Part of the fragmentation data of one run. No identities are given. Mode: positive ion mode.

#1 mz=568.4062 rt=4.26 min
strong (>30%): 565.3734 566.3746 515.3617 415.2626 199.1345
medium (5-30%): 565.2751 239.1634 171.1043 213.1433 351.2075 121.0735 165.0853 557.3198 375.2453

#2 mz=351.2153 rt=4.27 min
strong (>30%): 351.2147 349.1952
medium (5-30%): 177.1299 292.1707 343.1561 334.2068
weak (<5%): 139.0740 146.0836 179.1039 192.0869 273.1526 164.0723 178.0850 123.0774

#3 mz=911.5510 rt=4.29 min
strong (>30%): 911.5534
medium (5-30%): 909.5265
weak (<5%): 247.0693 908.5037 653.3298 318.1425 511.2504 907.5938 450.7751 315.1155 441.0429 907.4758 449.2484 527.3273

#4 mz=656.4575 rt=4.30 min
strong (>30%): 199.1329 239.1656 215.1340 656.4590 503.3188 259.1588 619.3766 603.3988 329.1593 654.3743 639.3329 643.3846 653.3013 179.1173

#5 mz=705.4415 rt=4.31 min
strong (>30%): 705.4401
medium (5-30%): 703.3839 703.4146 702.3743 277.1414
weak (<5%): 385.1932 702.8760 703.8719 671.4147 208.1160 256.1185 425.2580 701.2761 559.1929

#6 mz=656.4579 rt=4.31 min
strong (>30%): 656.4517 199.1327 215.1261 603.4123 233.0669 89.0586 321.2357 653.3176 463.2887 133.0881 503.3181 653.8365 653.3874 654.4390

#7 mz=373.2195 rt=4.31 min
strong (>30%): 373.2160
medium (5-30%): 199.1330 99.0801 83.0524 371.2551 192.0728 215.1275 209.1254 169.1175 272.1499 337.2108 247.9221 186.1021 243.0959

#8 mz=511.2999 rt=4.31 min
strong (>30%): 509.3206 511.2956 509.2464 508.7871 177.1118
medium (5-30%): 508.2887 199.1311 495.3081 296.1866 147.1160 117.0684 135.0896 99.0440 239.1315

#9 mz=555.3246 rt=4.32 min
strong (>30%): 555.3253 552.3160 553.3409
medium (5-30%): 552.8209 133.0822 177.1065 553.8109 184.0739 553.2670 153.0907 391.1879 335.1939 277.2128 313.1967

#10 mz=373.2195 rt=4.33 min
strong (>30%): 373.2188
medium (5-30%): 371.2404 192.1006 105.0694 353.2640 229.1411 86.0958
weak (<5%): 342.3843 194.1270 227.0340 198.1151 258.0749 137.0901 165.1188

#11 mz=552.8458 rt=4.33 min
strong (>30%): 551.3156 550.3858 549.3766 199.1317
medium (5-30%): 550.2930 534.3179 550.3364 177.1126 184.0711 195.1365 243.1568 167.1050 359.1430 221.1383

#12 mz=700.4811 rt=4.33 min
strong (>30%): 700.4790 133.0862 321.2412 697.4257 697.3147 199.1302
medium (5-30%): 101.0528 239.1657 698.4551 213.1130 347.1886 665.4759 647.3887 647.7441

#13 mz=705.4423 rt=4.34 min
strong (>30%): 705.4388
medium (5-30%): 703.3776 703.4318 133.0865
weak (<5%): 216.1293 547.3134 213.1242 671.3481 628.4114 702.4164 702.4748 702.9083 702.3748 201.1621

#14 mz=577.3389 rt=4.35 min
strong (>30%): 577.3339 575.3270
medium (5-30%): 574.8428 574.3392 239.1641 463.2747 574.2724 437.2434 229.1305 493.2624 548.8386 415.2294 339.2449 165.0880

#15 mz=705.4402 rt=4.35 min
strong (>30%): 705.4436
medium (5-30%): 703.4060 149.0952 703.3242 333.1960 237.1322 605.3541 701.4705 696.3767 702.3719 702.9043 703.9268
weak (<5%): 389.2181 219.1066

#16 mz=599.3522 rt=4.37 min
strong (>30%): 281.1532 599.3506
medium (5-30%): 596.3414 597.3160 282.1561 211.0753 89.0599 123.0426 596.8447 187.1125 189.1132 442.2627 259.1729 520.3094

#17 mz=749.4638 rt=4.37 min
strong (>30%): 749.4634
medium (5-30%): 215.1299 747.4528 747.3799 227.1294 197.1198 449.2390 746.4421 506.1530 233.0565 746.3909 733.4140 144.0651 746.2620

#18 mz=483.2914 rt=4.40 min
strong (>30%): 483.2975
medium (5-30%): 227.1270 133.0867 481.2370 481.2826 469.2449 99.0426 99.0798 197.1249 480.3507 119.0875 252.1362 429.2684 463.2719

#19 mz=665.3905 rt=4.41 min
strong (>30%): 665.3874 663.3962 662.8935
medium (5-30%): 662.3895 133.0858 239.1690 321.2456 277.2128 663.8580 251.1638 663.3090 431.2201 165.0932 157.1217

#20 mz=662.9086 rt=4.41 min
strong (>30%): 661.3978 659.3500 659.3776 133.0834 660.3306 586.3464 586.8339 239.1619 548.3034 566.3306 121.0356 643.3553 566.8301 153.0847

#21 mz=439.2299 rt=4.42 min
strong (>30%): 439.2313 437.2475
medium (5-30%): 436.2710 437.2933 147.1145 436.2383 144.0890 280.1551 307.1898 301.1237 437.1947 211.0938 148.1223 135.1159

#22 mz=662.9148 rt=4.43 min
strong (>30%): 661.3700 661.4003 199.1311 660.3795 215.1290 133.0896 239.1609 333.1891 659.3495 116.0753
medium (5-30%): 227.1351 285.1077 659.4062 461.2915

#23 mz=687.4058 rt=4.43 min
strong (>30%): 687.3980
medium (5-30%): 684.9004 685.3351 684.3856 199.1313 89.0618 321.2444 685.3842 608.3561 685.8522 485.2457 125.0930 133.0878 478.7997

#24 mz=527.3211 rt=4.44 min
strong (>30%): 527.3181
medium (5-30%): 525.3030 143.1050 525.7634 524.2896 215.1309 494.2895 153.0932 190.1408 193.1561 199.1381 381.2436 411.2372 493.3091

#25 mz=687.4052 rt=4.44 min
strong (>30%): 687.4019 684.9052
medium (5-30%): 685.4088 685.3372 339.2529 684.3629 240.1801 89.0606 656.3541 483.2543 684.4031 277.2125 556.9548 133.0863

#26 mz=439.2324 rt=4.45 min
strong (>30%): 439.2315
medium (5-30%): 437.2523 294.1161 436.2777 437.2163 312.1263 437.2986
weak (<5%): 157.1234 285.0272 81.0714 229.1366 319.1874 171.1250 238.1172

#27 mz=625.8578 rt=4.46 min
strong (>30%): 623.0320 622.0294
medium (5-30%): 624.0326 540.0034 245.9374 477.9927 287.9460 289.9419 393.9734 243.9392 246.9234 541.0102
weak (<5%): 247.9315 331.9543

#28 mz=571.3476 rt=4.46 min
strong (>30%): 571.3444
medium (5-30%): 569.3182 569.2640 568.3076 133.0878 569.7983 557.3155 187.1327 563.3118 553.3217 533.3123 215.1254 415.2315 552.3271

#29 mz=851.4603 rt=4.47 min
strong (>30%): 851.4590
medium (5-30%): 847.4813 453.2780 849.4538 849.5113 501.3036 485.2173 849.5912 429.1826 417.2235 435.2646
weak (<5%): 151.0775 435.2108 217.1537

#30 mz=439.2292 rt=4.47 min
strong (>30%): 439.2306
medium (5-30%): 437.2570 436.2742 437.2276 437.3494 262.1458 410.9680 312.1292
weak (<5%): 228.0682 175.1157 249.2225 132.0912 285.0303 263.0874

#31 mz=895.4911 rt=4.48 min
strong (>30%): 895.4857
medium (5-30%): 893.5375 215.1281 892.5371 892.4833 891.4551 216.1314
weak (<5%): 475.2644 891.5261 893.4692 465.2564 877.4736 475.1956 706.3090

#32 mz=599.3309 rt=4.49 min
strong (>30%): 599.3295 597.3179 215.1281 596.3508 187.1308
medium (5-30%): 579.8581 223.0974 178.1112 597.8152 177.1136 526.3024 597.6620 579.2969 225.1486

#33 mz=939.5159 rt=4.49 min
strong (>30%): 939.5129
medium (5-30%): 215.1259 936.5536 935.5640
weak (<5%): 936.4650 216.1305 935.5271 937.5286 937.5667 937.4744 278.2241 201.0970 435.2766 257.1440

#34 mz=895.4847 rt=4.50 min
strong (>30%): 895.4907
medium (5-30%): 893.4993 891.5364 216.1327 581.7959
weak (<5%): 892.5297 215.1277 494.1487 213.1119 184.0755 347.1338 564.2850 707.3733 219.0696

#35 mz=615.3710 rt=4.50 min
strong (>30%): 615.3733 613.3260
medium (5-30%): 612.3196 187.1314 215.1344 515.2814 582.3467 243.9447 133.0854 146.1037 121.0649 612.8259 459.2522 613.7929

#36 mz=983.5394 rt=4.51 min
strong (>30%): 983.5366
medium (5-30%): 215.1280 979.5836 979.5134 981.5546
weak (<5%): 980.5995 529.3486 216.1302 371.1288 133.0879 489.2822 921.5425 981.2052 981.4653

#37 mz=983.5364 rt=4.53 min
strong (>30%): 983.5369
medium (5-30%): 215.1237 980.5760
weak (<5%): 979.5622 981.5289 981.6166 979.5058 216.1295 501.2831 878.5314 325.0631 209.0829 87.0438 207.0587

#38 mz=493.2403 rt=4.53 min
strong (>30%): 491.2978 249.1145 125.0964 490.2770 251.1201
medium (5-30%): 137.0976 131.0845 376.1870 228.0431 234.1474 249.1465 417.2404 109.0996 433.2624

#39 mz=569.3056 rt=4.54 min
strong (>30%): 569.3012 215.1277 566.2908 567.2939
medium (5-30%): 566.3688 125.0955 566.7888 415.2321 245.1328 133.0840 567.8016 177.1149 199.1336 223.0836

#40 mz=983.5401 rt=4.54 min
strong (>30%): 983.5397
medium (5-30%): 215.1281 979.5792 980.5593 133.0855 795.4342
weak (<5%): 539.2951 303.1840 981.6124 560.2570 659.2798 483.2087 477.2050 654.8754

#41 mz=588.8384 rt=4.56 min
strong (>30%): 215.1282 587.3181
medium (5-30%): 588.8339 89.0613 573.3324 585.3261 133.0853 259.1542 216.1287 586.7827 586.3295 227.1209 381.2305 229.1497

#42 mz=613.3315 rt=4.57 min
strong (>30%): 613.3312 215.1287
medium (5-30%): 611.3383 610.3229 611.3134 189.1111 216.1310 593.3412 89.0580 610.8489 347.2056 125.0947 97.1026 133.0841

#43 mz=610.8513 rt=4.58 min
strong (>30%): 215.1278 609.3323 610.8483 199.1331 593.3269 608.3398
medium (5-30%): 607.3321 197.1179 189.1150 595.3794 133.0842 259.1565 171.1008 125.0978

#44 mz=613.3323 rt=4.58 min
strong (>30%): 613.3309 215.1276
medium (5-30%): 610.3250 611.3405 610.8422 216.1326 133.0840 259.1554 189.1110 303.1805 593.3235 87.0443 221.1395
weak (<5%): 519.3080

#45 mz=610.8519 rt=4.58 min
strong (>30%): 215.1280 609.3498
medium (5-30%): 610.8445 89.0590 593.3316 583.3468 149.0942 189.1089 125.0989 187.1344 607.2965 584.8235 608.3488 303.1790

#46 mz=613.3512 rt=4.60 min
strong (>30%): 215.1284 610.3250 611.3449
medium (5-30%): 89.0590 610.8505 189.1100 177.1111 197.1157 133.0851 259.1499 199.1333 125.0945 216.1324 347.1581

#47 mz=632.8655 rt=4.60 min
strong (>30%): 215.1282
medium (5-30%): 631.3601 259.1529 629.3433 133.0852 630.3899 303.1854 216.1302 89.0610 121.0774 177.1151 630.3575 221.1422 586.3577

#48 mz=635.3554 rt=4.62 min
strong (>30%): 215.1305 633.3573 632.8594
medium (5-30%): 632.3336 216.1305 259.1545 632.3790 615.3419 197.1164 133.0863 121.0774 531.3034 615.3906 542.3291

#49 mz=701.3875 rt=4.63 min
strong (>30%): 701.3825 215.1287 699.3940
medium (5-30%): 698.3735 698.8926 259.1584 303.1832 347.2118 171.0909 255.1625 523.2936 390.1669 207.0215 177.0990

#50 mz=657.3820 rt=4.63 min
strong (>30%): 215.1274 655.3735
medium (5-30%): 654.3565 655.8787 259.1530 654.8421 216.1284 654.8891 197.1171 655.2715 653.8629 637.3595 239.1607 171.0993

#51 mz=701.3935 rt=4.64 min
strong (>30%): 701.3842 215.1262
medium (5-30%): 699.4045 698.8951 699.3665 216.1332 698.3710 681.4034 303.1809 171.1382 337.2257 125.0932 221.1374 97.1033

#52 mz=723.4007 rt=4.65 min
strong (>30%): 723.4034 215.1283 721.3833 720.4161 216.1299
medium (5-30%): 719.3919 177.1188 719.9156 259.1507 184.0763 367.2141 720.8837 638.3916 720.9257

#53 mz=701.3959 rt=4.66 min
strong (>30%): 215.1251 699.3846 698.9022 259.1523 121.0732 699.8767 698.3704
medium (5-30%): 171.1449 133.0829 686.4092 165.0979 403.2046 684.4010 177.1123

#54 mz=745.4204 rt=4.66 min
strong (>30%): 745.4119 743.4096 215.1259 742.9311
medium (5-30%): 742.8847 742.4118 171.1391 259.1507 743.9017 199.1340 347.2174 303.1803 435.2030 177.1148

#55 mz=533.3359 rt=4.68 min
strong (>30%): 531.3227 373.2223 531.2826 387.2374 227.1259 515.3264 355.2095 360.2447 497.3060 275.1124 530.2985 498.3260 337.2341 495.3211

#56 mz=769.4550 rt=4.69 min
strong (>30%): 769.4513
medium (5-30%): 767.4247 767.9249 215.1272 375.2042 167.1080 199.1268 437.2331 766.4946 766.9001 754.4460 251.1690 765.9189 211.1082

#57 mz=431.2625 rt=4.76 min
strong (>30%): 431.2621
medium (5-30%): 133.0641 297.1328 429.2635
weak (<5%): 171.1382 215.1247 129.0534 359.2122 411.2543 339.1857 184.0866 241.1417 145.1005 110.0682

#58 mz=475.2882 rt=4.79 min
strong (>30%): 475.2870
medium (5-30%): 473.3095 473.2525 317.1709 323.2593
weak (<5%): 177.1095 133.0898 109.1024 171.1414 460.3216 235.1296 303.1633 153.0842 228.1374

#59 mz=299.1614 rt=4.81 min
strong (>30%): 107.0490
medium (5-30%): 280.2663 133.0650 213.0494 189.1111 269.0732 297.1985 135.1142 297.0746 238.0929 279.2271 111.0793 245.0668 289.1635

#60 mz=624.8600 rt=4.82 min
strong (>30%): 622.0298
medium (5-30%): 623.0313 540.0054
weak (<5%): 393.9680 558.0165 477.9877 331.9531 475.9899 245.9364 621.4132 247.9338 287.9477 289.9420 455.9885

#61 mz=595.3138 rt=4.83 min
strong (>30%): 595.3134 593.3258
medium (5-30%): 592.3268 133.0859 592.8259 89.0591 199.1313 99.0452 592.4240 205.1238 215.1258 591.8547 577.3310 287.1648

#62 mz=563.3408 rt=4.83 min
strong (>30%): 563.3468 561.3354
medium (5-30%): 561.8087 227.1273 525.3038 199.1345 373.2243 215.1246 189.1174 543.3217 415.2335 355.2093 125.0935 171.1036

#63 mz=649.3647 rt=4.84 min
strong (>30%): 199.1341 646.3595 647.3654 171.1347 215.1278 89.0600 646.4267 646.8624 349.2033 227.1269
medium (5-30%): 201.1037 178.1166 563.3136 630.3389

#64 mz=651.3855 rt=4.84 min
strong (>30%): 651.3886 649.3580 649.8582
medium (5-30%): 648.3549 215.1286 648.8556 199.1375 89.0596 179.1440 631.3672 227.1297 642.8801 197.1176 637.3719

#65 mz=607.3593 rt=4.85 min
strong (>30%): 607.3660 605.3350 605.8324
medium (5-30%): 605.3979 604.3484 199.1329 215.1246 171.1328 99.0452 259.1473 557.3257 133.0879 387.1994 200.1262

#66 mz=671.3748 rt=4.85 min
strong (>30%): 671.3669 668.3704 669.3620 199.1343 215.1241
medium (5-30%): 189.1147 133.0859 668.8716 171.1399 668.9006 89.0608 363.1554 171.1098 333.2031

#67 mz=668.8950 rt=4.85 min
strong (>30%): 667.3359 199.1317 133.0847 665.4593 668.8932 215.1257 219.1216 666.3717 177.1124 665.3566
medium (5-30%): 83.0857 221.1384 635.3614 335.2220

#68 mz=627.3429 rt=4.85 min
strong (>30%): 624.0359 627.3472 625.3276 171.1396 199.1299
medium (5-30%): 624.8480 215.1273 624.3289 607.3528 89.0586 542.0078 625.0362 623.0313 323.2578

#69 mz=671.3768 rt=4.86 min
strong (>30%): 671.3690 215.1257
medium (5-30%): 669.3265 669.4001 669.4483 171.1350 651.3841 199.1331 89.0608 668.4021 668.8765 181.1326 139.1122 303.1767

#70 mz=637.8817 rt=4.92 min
strong (>30%): 635.4344 635.3528 215.1259 636.3431 634.3480
medium (5-30%): 125.0904 634.3909 561.8322 133.0895 635.6425 591.2977 349.1944 195.1162 621.3373

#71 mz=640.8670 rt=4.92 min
strong (>30%): 640.8710 639.3486 638.3583 637.3241 199.1282 227.1286 407.2123 638.4132 633.3686 347.1927 637.4142 638.8693 205.1270 259.1557

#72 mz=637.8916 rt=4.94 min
strong (>30%): 635.4337 635.3677
medium (5-30%): 636.3698 133.0844 635.8819 215.1250 227.1254 171.1033 239.1662 241.1698 634.8475 221.1341 223.1658 634.3582

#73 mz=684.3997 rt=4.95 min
strong (>30%): 684.3943 681.3417 682.3560 215.1288
medium (5-30%): 227.1249 199.1298 682.8752 646.4069 335.2193 89.0609 163.1133 184.0818 672.3831 274.2863

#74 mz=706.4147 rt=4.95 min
strong (>30%): 706.4113 703.4210 215.1271 704.4229
medium (5-30%): 704.3710 199.1324 227.1275 694.3820 677.4059 671.3705 678.3870 419.2450 307.1028 245.1404

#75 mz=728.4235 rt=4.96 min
strong (>30%): 728.4260 726.4495 199.1355
medium (5-30%): 725.4026 725.8945 725.4756 725.9362 321.2451 719.9130 646.8401 273.1445 339.2483 295.1621 83.0878

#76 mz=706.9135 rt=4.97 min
strong (>30%): 706.9147 704.4150 703.4277
medium (5-30%): 343.1726 215.1251 607.8456 253.1551 667.3335 704.8994 613.2875 391.1976 407.2317 321.2339 147.1178

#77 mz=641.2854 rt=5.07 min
strong (>30%): 641.2839 227.1288 639.3234 453.1773 245.0717
medium (5-30%): 263.0787 638.3572 227.0628 199.1323 638.8688 93.0701 472.1930 471.1962 175.0891

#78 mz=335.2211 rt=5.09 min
strong (>30%): 335.2190
medium (5-30%): 333.1689 221.1164 143.1072 316.1367 241.0942 238.1567 333.1926 205.1231 269.1388 137.0973 160.0323 181.1010 272.0317

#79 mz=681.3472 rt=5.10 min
strong (>30%): 681.3445 679.4644 679.3943
medium (5-30%): 678.8804 678.3826 199.1337 678.4264 493.2447 215.1298 267.1587 155.1071 133.0850 269.1374 323.2648

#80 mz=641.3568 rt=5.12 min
strong (>30%): 639.3640 641.3611 638.3374 133.0858
medium (5-30%): 638.3958 215.1270 89.0647 227.1281 187.1347 638.6688 171.1006 453.1748 625.3841 220.1571

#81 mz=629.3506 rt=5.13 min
strong (>30%): 626.3184 627.3322 627.3768 215.1278
medium (5-30%): 133.0853 626.3661 469.2390 227.1236 611.3352 333.2061 625.8553 245.1358 171.1026 441.2389

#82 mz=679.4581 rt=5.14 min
strong (>30%): 679.4640 677.3806 676.3918
medium (5-30%): 676.8750 677.4431 133.0882 215.1312 177.1095 205.1245 677.8807 184.0702 493.2362 675.9242 315.1673

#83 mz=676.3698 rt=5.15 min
strong (>30%): 676.3679 215.1300 189.1134 674.3545
medium (5-30%): 335.2201 673.4040 673.3632 649.3995 674.5071 229.1400 639.4285 673.8917 177.0903 411.2257

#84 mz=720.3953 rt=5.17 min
strong (>30%): 720.3920 215.1290 717.3937 229.1467 184.0745
medium (5-30%): 717.9133 717.4825 718.4166 177.1184 109.1012 171.1033 227.1307 133.0816 201.1643

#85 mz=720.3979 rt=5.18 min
strong (>30%): 720.3989 215.1292 718.4454 718.4000
medium (5-30%): 717.9071 717.4379 717.4042 718.5332 133.0836 716.9074 119.0876 184.0694 270.1812 216.1261

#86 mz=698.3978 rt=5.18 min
strong (>30%): 215.1272 696.4056 695.3912 695.8937 199.1365 696.2819 691.4007 585.3411 383.2419 695.3099 335.2160 183.1052 195.1113 89.0568

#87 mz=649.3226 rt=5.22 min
strong (>30%): 649.3196 647.3970 646.4061 647.3442
medium (5-30%): 89.0630 645.8602 321.2411 646.8472 645.4247 646.3575 189.1131 199.1271 629.3450 355.1849

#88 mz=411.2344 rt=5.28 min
strong (>30%): 411.2358
medium (5-30%): 409.2896 221.1121 409.2289 370.2081 155.1035 392.3387 293.1001 391.1309 213.1459 375.2769 391.3355
weak (<5%): 157.1000 191.1700

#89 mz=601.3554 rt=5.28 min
strong (>30%): 599.3764
medium (5-30%): 227.1325 199.1325 165.1315 426.3273 598.3500 583.3545 441.2461 189.1128 133.0984 169.1216 569.3443 584.3525 599.2845

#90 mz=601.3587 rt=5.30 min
strong (>30%): 599.3732
medium (5-30%): 598.3420 133.0886 598.3951 227.1249 103.0404 583.3557 177.1085 199.1299 125.0948 395.2441 221.1397 142.0823 273.1324

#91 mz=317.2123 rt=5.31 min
strong (>30%): 317.2146
medium (5-30%): 282.2792 300.2911 245.2250 225.0483 95.0869 149.1037 281.2463 163.1104 300.2056 299.2568 301.0566 147.1146 271.2047
